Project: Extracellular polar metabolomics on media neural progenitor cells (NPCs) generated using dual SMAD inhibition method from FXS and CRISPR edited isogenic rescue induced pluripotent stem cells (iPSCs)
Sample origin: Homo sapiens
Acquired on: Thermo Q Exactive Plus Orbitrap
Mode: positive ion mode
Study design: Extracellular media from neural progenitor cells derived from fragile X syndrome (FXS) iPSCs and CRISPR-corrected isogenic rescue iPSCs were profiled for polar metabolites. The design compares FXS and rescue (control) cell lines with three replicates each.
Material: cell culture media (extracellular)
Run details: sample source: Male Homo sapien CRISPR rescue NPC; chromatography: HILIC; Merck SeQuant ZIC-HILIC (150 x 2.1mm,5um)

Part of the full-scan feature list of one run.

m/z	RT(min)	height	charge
356.217	6.43	8.6e4	-
158.165	6.43	8.0e4	-
313.175	6.43	7.1e4	-
133.097	6.46	2.4e5	-
257.197	6.46	2.2e5	-
73.078	6.46	2.1e5	-
278.123	6.46	2.1e5	-
238.086	6.46	1.8e5	-
140.070	6.46	1.3e5	-
159.076	6.46	1.2e5	-
354.078	6.46	1.2e5	-
284.196	6.46	1.1e5	-
212.084	6.46	1.1e5	-
175.086	6.46	9.0e4	-
174.076	6.46	8.9e4	-
228.134	6.46	8.9e4	-
203.139	6.46	8.3e4	-
71.061	6.46	7.5e4	-
202.180	6.48	3.3e5	-
112.100	6.48	3.2e5	-
246.181	6.48	2.7e5	-
198.123	6.48	2.4e5	-
155.154	6.48	2.2e5	-
165.113	6.48	2.0e5	-
125.107	6.48	1.8e5	-
222.116	6.48	1.6e5	-
124.076	6.48	1.6e5	-
344.227	6.48	1.5e5	-
168.065	6.48	1.0e5	-
206.129	6.48	9.9e4	-
112.095	6.48	9.7e4	-
132.065	6.48	9.5e4	-
278.247	6.48	9.4e4	-
116.118	6.48	9.3e4	-
147.055	6.48	9.0e4	-
220.133	6.48	7.2e4	-
164.128	6.48	5.8e4	-
247.166	6.50	4.2e5	-
89.079	6.50	4.0e5	-
226.107	6.50	3.7e5	-
150.077	6.50	3.0e5	-
118.099	6.50	2.3e5	-
223.074	6.50	1.7e5	-
428.275	6.50	1.6e5	-
128.090	6.50	1.3e5	-
160.108	6.50	1.2e5	-
320.143	6.50	1.1e5	-
150.091	6.50	1.1e5	-
137.107	6.50	1.0e5	-
182.117	6.50	9.6e4	-
196.097	6.50	9.3e4	-
82.066	6.50	8.9e4	-
218.128	6.50	8.3e4	-
356.001	6.50	8.0e4	-
89.108	6.53	4.5e5	-
223.165	6.53	1.9e5	-
157.170	6.53	1.1e5	-
249.101	6.53	7.0e4	-
175.108	6.53	6.5e4	-
186.160	6.53	5.8e4	-
118.090	6.55	2.8e5	-
197.092	6.55	1.0e5	-
92.037	6.58	3.6e5	-
137.071	6.58	2.4e5	-
155.081	6.58	2.3e5	-
228.232	6.58	1.3e5	-
140.126	6.58	1.1e5	-
204.179	6.58	7.3e4	-
150.077	6.60	3.4e5	-
198.079	6.60	2.8e5	-
339.373	6.60	2.2e5	-
182.092	6.60	2.2e5	-
381.078	6.60	1.4e5	-
187.144	6.60	1.3e5	-
185.128	6.60	1.2e5	-
141.051	6.60	9.9e4	-
128.954	6.60	9.3e4	-
127.039	6.60	8.2e4	-
452.880	6.60	7.7e4	-
201.160	6.60	7.2e4	-
293.170	6.62	4.2e5	-
365.105	6.62	2.0e5	-
101.071	6.62	1.7e5	-
360.077	6.62	1.2e5	-
204.123	6.62	1.2e5	-
188.092	6.62	1.2e5	-
130.098	6.62	9.2e4	-
169.133	6.62	8.2e4	-
203.223	6.62	7.8e4	-
178.072	6.62	6.9e4	-
116.061	6.65	3.8e5	-
268.186	6.65	1.8e5	-
225.123	6.65	1.1e5	-
292.186	6.65	9.0e4	-
253.147	6.65	8.4e4	-
160.034	6.67	4.0e5	-
194.048	6.67	4.0e5	-
138.052	6.67	3.5e5	-
71.062	6.67	1.3e5	-
220.093	6.67	1.0e5	-
